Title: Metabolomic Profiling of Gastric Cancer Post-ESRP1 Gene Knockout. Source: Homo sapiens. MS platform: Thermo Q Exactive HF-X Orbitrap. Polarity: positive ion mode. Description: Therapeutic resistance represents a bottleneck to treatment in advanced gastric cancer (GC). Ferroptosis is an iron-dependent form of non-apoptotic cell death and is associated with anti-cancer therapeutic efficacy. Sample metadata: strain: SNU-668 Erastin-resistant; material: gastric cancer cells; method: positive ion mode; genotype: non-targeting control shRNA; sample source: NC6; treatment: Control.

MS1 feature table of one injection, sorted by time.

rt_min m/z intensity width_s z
1.65 164.0421 7.3e5 14 -
1.66 112.0806 4.1e6 6 -
1.66 120.0556 2.1e6 5 -
1.66 445.1188 1.3e6 22 -
1.66 120.0696 9.3e5 8 -
1.67 302.1240 1.8e6 11 -
1.67 125.0899 1.0e6 4 -
1.67 125.0961 7.6e5 25 -
1.68 91.0545 8.5e6 11 1
1.68 91.0576 6.5e6 2 -
1.68 81.0533 1.6e6 74 -
1.68 94.0654 1.3e6 147 -
1.68 93.0702 3.8e6 10 -
1.68 167.0829 3.0e6 7 -
1.68 118.0652 2.9e6 9 -
1.68 171.1105 2.5e6 3 -
1.68 125.0872 1.5e6 8 -
1.68 210.0498 1.4e6 9 -
1.68 77.0392 1.2e6 3 -
1.68 125.1065 1.0e6 4 -
1.68 88.9906 1.0e6 9 -
1.68 113.0598 9.6e5 25 -
1.68 226.0235 9.6e5 10 -
1.68 87.0444 8.6e5 56 -
1.68 111.0806 7.8e5 51 -
1.69 188.0679 1.0e7 10 1
1.69 131.0490 9.2e6 9 1
1.69 116.0707 8.5e6 33 -
1.69 107.0493 8.0e6 9 1
1.69 149.0595 6.9e6 10 -
1.69 102.0916 6.5e6 17 -
1.69 163.1115 2.4e6 14 -
1.69 102.0466 2.3e6 9 -
1.69 125.1389 1.4e6 7 -
1.69 149.0476 9.8e5 20 -
1.69 331.1641 8.8e5 7 -
1.70 118.9427 7.4e5 47 -
1.71 79.0547 2.3e6 11 -
1.71 104.1153 7.3e5 26 -
1.71 204.0418 4.1e6 9 -
1.71 166.0475 3.9e6 7 1
1.71 168.0900 2.2e6 10 -
1.71 166.0753 1.9e6 7 -
1.71 166.0991 1.5e6 8 -
1.71 105.0701 1.3e6 14 -
1.71 150.0629 7.1e5 7 -
1.72 121.0648 8.1e6 73 1
1.72 86.9931 4.3e6 24 -
1.72 111.1170 2.2e6 71 -
1.72 119.0730 1.9e6 10 -
1.72 120.0889 1.5e6 6 -
1.72 77.0392 1.2e6 3 -
1.72 101.0963 9.8e5 9 -
1.72 96.0528 9.0e5 8 -
1.72 317.1140 7.9e5 11 -
1.72 84.0959 7.2e5 2 -
1.74 137.0595 2.4e6 67 -
1.74 234.0606 2.2e6 8 -
1.74 136.0214 1.3e6 107 -
1.75 95.0495 1.1e7 5 -
1.75 249.1843 1.9e6 309 -
1.75 189.0969 3.4e6 48 -
1.75 79.0758 2.1e6 31 -
1.76 175.0014 6.1e6 30 -
1.76 107.0010 1.6e6 46 -
1.77 105.0035 8.8e6 18 -
1.77 371.1003 1.4e6 66 -
1.78 122.0965 7.1e5 100 -
1.78 84.0670 9.6e5 13 -
1.79 102.0916 5.2e6 2 -
1.81 82.5375 7.1e6 7 -
1.81 132.0766 1.4e6 3 -
1.81 149.0476 1.1e6 25 -
1.81 97.0079 8.9e5 41 -
1.81 88.9906 8.6e5 25 -
1.82 127.0389 1.7e6 124 -
1.82 102.9705 1.2e6 35 -
1.82 202.0157 7.2e5 59 -
1.83 163.0751 2.7e6 109 -
1.84 147.0500 7.1e6 45 1
1.85 111.1170 2.4e6 36 -
1.85 87.0808 1.5e6 86 -
1.85 132.0766 1.3e6 2 -
1.86 110.0088 7.1e6 6 -
1.86 74.0605 3.0e6 41 -
1.86 145.0494 2.7e6 110 -
1.86 129.0396 1.5e6 53 -
1.86 104.1072 5.3e6 12 1
1.86 73.0653 3.7e6 21 -
1.87 102.0916 5.0e6 8 -
1.87 161.0959 4.4e6 208 -
1.88 103.0544 7.6e6 2 -
1.88 134.0446 1.4e6 2 -
1.88 145.1221 1.4e6 102 -
1.89 105.0035 9.2e6 22 -
1.90 103.0545 6.2e6 6 -
1.90 183.0802 5.0e6 307 -
1.90 114.0915 4.6e6 26 -
1.90 73.0653 3.4e6 8 -
1.91 73.0473 5.5e6 36 -
